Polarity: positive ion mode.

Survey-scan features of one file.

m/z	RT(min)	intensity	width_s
269.943	0.70	1.2e2	4
584.874	0.70	8.7e1	3
640.865	0.71	6.1e2	4
182.954	0.71	5.6e2	4
638.863	0.71	5.0e2	4
639.869	0.71	4.5e2	4
641.865	0.71	4.3e2	4
642.865	0.71	3.8e2	4
112.002	0.71	3.7e2	5
200.966	0.71	3.7e2	4
111.005	0.71	3.5e2	5
382.919	0.71	3.2e2	4
224.985	0.71	2.5e2	4
384.918	0.71	2.5e2	4
225.980	0.71	2.4e2	4
184.955	0.71	2.3e2	4
671.817	0.71	2.1e2	3
383.918	0.71	2.1e2	4
268.939	0.71	2.0e2	4
183.958	0.71	2.0e2	4
114.985	0.71	1.7e2	4
410.912	0.71	1.6e2	4
524.888	0.71	1.4e2	4
526.886	0.71	1.3e2	4
201.967	0.71	1.3e2	3
412.911	0.71	1.2e2	4
415.865	0.71	1.2e2	3
612.872	0.71	1.1e2	3
296.934	0.71	9.3e1	3
754.841	0.71	8.8e1	3
613.862	0.71	8.8e1	3
498.890	0.71	8.5e1	3
213.910	0.72	2.0e2	3
669.823	0.72	1.9e2	3
254.937	0.72	1.8e2	4
140.959	0.72	1.7e2	5
270.941	0.72	1.3e2	4
202.965	0.72	1.3e2	4
411.913	0.72	9.6e1	3
299.895	0.72	9.0e1	3
527.880	0.72	8.8e1	2
109.995	0.73	8.0e2	4
151.033	0.73	1.4e2	4
128.017	0.74	1.5e2	5
320.856	0.76	1.1e3	2
322.857	0.76	4.7e2	2
528.741	0.77	9.0e1	2
542.716	0.78	9.8e2	3
544.715	0.78	5.1e2	3
460.755	0.78	3.8e2	4
274.869	0.78	1.3e2	3
526.749	0.78	1.2e2	3
462.754	0.78	8.6e1	3
206.876	0.79	1.6e3	3
380.756	0.79	5.5e2	3
632.635	0.79	5.1e2	2
716.595	0.79	4.8e2	2
718.593	0.79	3.5e2	2
548.677	0.79	3.3e2	2
634.635	0.79	3.2e2	2
296.800	0.79	3.1e2	2
808.515	0.79	1.5e2	2
720.590	0.79	1.4e2	2
294.839	0.79	1.4e2	3
290.838	0.79	3.1e3	3
122.919	0.79	1.1e3	3
458.758	0.79	8.2e2	3
208.879	0.79	5.5e2	3
124.920	0.79	2.1e2	3
374.801	0.79	1.9e2	3
207.886	0.79	9.7e1	3
952.481	0.79	9.6e1	3
208.966	0.81	1.2e3	2
210.967	0.81	2.1e2	2
175.114	0.82	3.7e2	2
104.098	0.83	6.3e2	3
185.027	0.83	5.4e2	4
204.865	0.83	2.2e2	2
222.024	0.83	1.6e2	2
340.797	0.83	1.1e2	2
348.767	0.84	1.0e2	5
134.043	0.84	8.4e1	4
174.889	0.85	1.5e2	5
148.053	0.85	6.2e2	6
147.072	0.85	3.4e2	8
102.051	0.85	1.7e2	3
219.021	0.87	1.0e2	3
455.104	0.89	5.3e2	3
457.095	0.90	1.2e2	3
490.165	0.91	5.3e2	6
116.064	0.91	4.7e2	3
489.179	0.91	3.1e2	6
543.114	0.92	1.3e3	3
335.056	0.92	4.0e2	2
705.165	0.92	4.0e2	2
348.059	0.93	1.0e3	3
325.102	0.93	6.7e2	2
127.034	0.93	3.3e2	4
343.116	0.93	3.3e2	2
161.088	0.93	1.8e2	3
